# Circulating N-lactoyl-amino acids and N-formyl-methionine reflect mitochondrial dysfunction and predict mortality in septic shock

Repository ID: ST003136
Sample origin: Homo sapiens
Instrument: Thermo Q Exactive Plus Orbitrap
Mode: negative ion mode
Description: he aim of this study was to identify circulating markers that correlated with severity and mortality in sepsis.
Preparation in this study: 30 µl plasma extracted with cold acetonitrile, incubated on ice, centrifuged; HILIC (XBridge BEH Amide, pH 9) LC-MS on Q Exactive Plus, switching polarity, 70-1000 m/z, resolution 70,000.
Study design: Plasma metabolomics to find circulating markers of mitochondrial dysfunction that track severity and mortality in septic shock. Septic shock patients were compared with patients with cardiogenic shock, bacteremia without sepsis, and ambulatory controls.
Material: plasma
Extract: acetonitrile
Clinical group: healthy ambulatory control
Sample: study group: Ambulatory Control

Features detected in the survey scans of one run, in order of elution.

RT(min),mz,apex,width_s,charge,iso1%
6.03,371.015,1.8e5,11,-,-
6.05,319.052,4.6e5,5,-,-
6.05,265.017,2.5e5,34,-,-
6.05,118.041,1.8e5,11,-,-
6.07,141.054,2.0e5,10,-,-
6.09,414.037,5.3e5,5,-,-
6.09,496.040,4.4e5,5,-,-
6.09,102.056,4.0e5,6,-,-
6.09,332.084,3.9e5,6,-,-
6.09,290.023,3.7e5,6,-,-
6.09,414.087,3.5e5,5,-,-
6.09,578.043,3.4e5,3,-,-
6.09,113.993,3.1e5,33,-,-
6.09,140.110,3.0e5,9,-,-
6.09,185.076,2.2e5,7,-,-
6.09,950.928,2.1e5,14,-,-
6.09,140.904,2.1e5,7,-,-
6.11,420.098,6.9e5,5,-,-
6.11,179.038,6.8e5,8,-,-
6.11,278.073,1.7e5,5,-,-
6.13,721.959,4.8e5,11,-,-
6.13,483.133,4.2e5,9,-,-
6.13,423.112,3.7e5,7,-,-
6.13,763.964,2.0e5,13,-,-
6.13,280.978,1.9e5,16,-,-
6.13,815.943,1.5e5,9,-,-
6.15,688.974,4.2e5,10,-,-
6.15,598.955,3.8e5,13,-,-
6.15,223.005,3.7e5,23,-,-
6.15,741.956,1.9e5,14,-,-
6.15,73.002,1.7e5,15,-,-
6.15,412.992,1.5e5,13,-,-
6.16,141.041,8.2e5,10,-,-
6.16,450.980,8.1e5,25,-,-
6.16,838.042,4.8e5,7,-,-
6.16,635.991,4.5e5,8,2,55
6.16,155.033,4.2e5,25,-,-
6.16,833.485,2.8e5,10,-,-
6.16,845.966,2.7e5,14,-,-
6.16,920.548,2.5e5,6,-,-
6.16,802.953,2.1e5,20,-,-
6.16,979.948,1.7e5,9,-,-
6.16,82.114,1.5e5,7,-,-
6.16,672.971,1.4e5,10,-,-
6.18,455.014,7.9e5,33,-,-
6.18,141.934,6.3e5,13,-,-
6.18,140.107,6.2e5,7,-,-
6.18,304.848,4.2e5,9,-,-
6.18,553.012,4.0e5,10,-,-
6.18,739.501,3.7e5,8,-,-
6.18,79.451,3.7e5,7,-,-
6.18,386.993,3.4e5,31,-,-
6.18,606.971,3.2e5,18,-,-
6.18,616.019,2.7e5,31,-,-
6.18,673.028,2.5e5,20,-,-
6.18,236.015,2.4e5,10,-,-
6.18,595.492,2.2e5,7,-,-
6.18,932.027,2.1e5,6,-,-
6.18,763.462,2.1e5,13,-,-
6.20,616.496,6.0e5,8,-,-
6.20,341.109,5.7e5,11,-,-
6.20,76.257,4.3e5,33,-,-
6.20,545.973,4.1e5,9,-,-
6.20,628.478,3.8e5,10,-,-
6.20,676.992,3.5e5,8,-,-
6.20,780.502,3.3e5,10,-,-
6.20,554.040,2.6e5,6,-,-
6.20,565.969,2.6e5,15,-,-
6.20,504.971,2.3e5,8,-,-
6.20,183.064,1.5e5,15,-,-
6.22,70.340,8.3e5,7,-,-
6.22,791.982,8.1e5,8,-,-
6.22,778.992,7.5e5,11,-,-
6.22,862.002,5.7e5,6,2,67
6.22,768.020,5.0e5,8,-,-
6.22,669.480,5.0e5,9,-,-
6.22,751.482,4.8e5,7,2,48
6.22,575.495,4.7e5,10,-,-
6.22,686.017,4.3e5,8,-,-
6.22,914.986,4.2e5,7,-,-
6.22,897.508,3.1e5,31,-,-
6.22,73.002,3.0e5,6,-,-
6.22,96.759,2.8e5,31,-,-
6.22,856.943,2.6e5,8,-,-
6.22,955.987,2.6e5,6,-,-
6.22,938.946,2.3e5,8,-,-
6.22,96.009,2.2e5,46,-,-
6.22,645.016,2.2e5,7,-,-
6.22,768.521,2.1e5,9,-,-
6.22,124.998,2.0e5,20,-,-
6.24,586.974,8.5e5,10,2,38
6.24,594.990,7.3e5,9,-,-
6.24,803.961,7.0e5,9,-,-
6.24,832.984,6.5e5,8,-,-
6.24,809.022,5.8e5,7,-,-
6.24,533.992,5.8e5,9,-,-
6.24,727.019,5.4e5,5,-,-
6.24,710.480,5.2e5,8,2,57
6.24,553.988,5.1e5,8,-,-
6.24,885.964,4.9e5,9,-,-
6.24,537.017,4.7e5,13,-,-
6.24,873.984,4.5e5,9,-,-
6.24,647.972,4.4e5,13,-,-
6.24,884.956,3.5e5,15,-,-
6.24,792.483,3.3e5,10,-,-
6.24,966.958,3.1e5,13,-,-
6.24,897.945,3.0e5,10,-,-
6.24,223.038,2.8e5,11,-,-
6.24,108.007,2.1e5,34,-,-
6.24,101.011,1.3e5,7,-,-
6.26,413.170,6.4e5,5,-,-
6.26,639.956,3.6e5,16,-,-
6.26,81.991,3.1e5,37,-,-
6.26,328.000,2.6e5,11,-,-
6.26,720.950,1.7e5,21,-,-
6.28,286.974,7.0e5,6,-,-
6.28,222.062,6.9e5,3,-,-
6.28,368.977,6.9e5,16,-,-
6.28,164.978,2.8e5,14,-,-
6.28,516.952,2.0e5,8,-,-
6.30,195.051,6.8e5,14,-,-
6.30,131.046,6.3e5,11,-,-
6.30,621.036,2.1e5,6,1,21
6.30,105.019,1.9e5,16,-,-
6.30,663.047,1.7e5,6,-,-
6.30,131.035,1.4e5,15,-,-
6.30,114.020,1.4e5,24,-,-
6.30,86.025,1.2e5,25,-,-
6.30,357.029,1.2e5,6,-,-
6.30,71.014,1.2e5,23,-,-
6.30,727.002,9.1e4,7,-,-
6.30,110.072,8.8e4,7,-,-
6.30,158.989,8.0e4,23,-,-
6.30,769.012,7.7e4,7,-,-
6.32,693.059,7.3e5,5,1,54
6.32,581.044,7.3e5,6,-,-
6.32,147.030,6.2e5,5,-,-
6.32,347.003,4.1e5,8,-,-
6.32,174.088,4.1e5,7,-,-
6.32,157.523,3.3e5,6,-,-
6.32,166.984,3.0e5,8,-,-
6.32,190.036,2.9e5,3,-,-
6.32,115.004,2.4e5,7,-,-
6.32,457.030,2.3e5,5,1,23
6.32,131.083,2.3e5,8,-,-
6.32,160.061,2.1e5,3,-,-
6.32,733.051,1.8e5,5,-,-
6.32,102.056,1.7e5,5,-,-
6.32,293.176,1.6e5,7,-,-
6.32,775.062,1.0e5,5,-,-
6.32,174.041,9.6e4,5,-,-
6.32,316.115,8.9e4,7,-,-
6.32,109.041,8.0e4,23,-,-
6.32,515.015,7.6e4,5,-,-
6.32,167.044,6.5e4,13,-,-
6.32,373.126,4.9e4,6,-,-
6.32,419.018,4.6e4,5,-,-
6.34,261.073,5.7e5,5,-,-
6.34,395.056,4.0e5,5,1,26
6.34,431.023,3.4e5,5,-,-
6.34,135.027,3.3e5,7,-,-
6.34,351.008,3.1e5,5,-,-
6.34,203.067,2.7e5,5,-,-
6.34,78.265,2.1e5,5,-,-
6.34,128.035,2.0e5,9,-,-
6.34,201.025,1.9e5,7,-,-
6.34,185.057,1.4e5,4,-,-
6.34,253.032,1.2e5,5,-,-
6.34,391.001,1.2e5,5,-,-
6.34,153.999,1.1e5,7,-,-
6.34,558.064,1.0e5,5,-,-
6.34,110.009,8.6e4,5,-,-
6.34,322.135,7.6e4,5,-,-
6.34,123.026,6.0e4,7,-,-
6.34,238.093,5.2e4,22,-,-
6.34,88.004,4.9e4,11,-,-
6.34,199.007,4.4e4,20,-,-
6.34,106.059,4.2e4,22,-,-
6.36,103.004,1.4e5,24,-,-
6.36,157.994,6.2e4,18,-,-
6.36,140.109,6.0e4,8,-,-
6.36,346.056,4.0e4,16,-,-
6.38,112.937,5.0e5,4,-,-
6.38,165.040,2.7e5,23,-,-
6.38,227.087,5.6e4,21,-,-
6.38,122.968,4.9e4,10,-,-
6.40,204.971,7.4e5,17,-,-
6.40,91.030,2.3e5,25,-,-
6.40,270.943,2.1e5,10,-,-
6.40,80.012,1.5e5,18,-,-
6.40,182.989,1.3e5,16,-,-
6.40,141.000,1.3e5,10,-,-
6.40,176.044,1.1e5,14,-,-
6.40,114.933,1.1e5,5,-,-
6.40,228.932,5.7e4,12,-,-
6.40,118.970,3.2e4,15,-,-
6.40,171.028,2.8e4,7,-,-
6.40,312.823,2.7e4,16,-,-
6.42,100.986,8.5e5,23,-,-
6.42,392.938,1.0e5,13,-,-
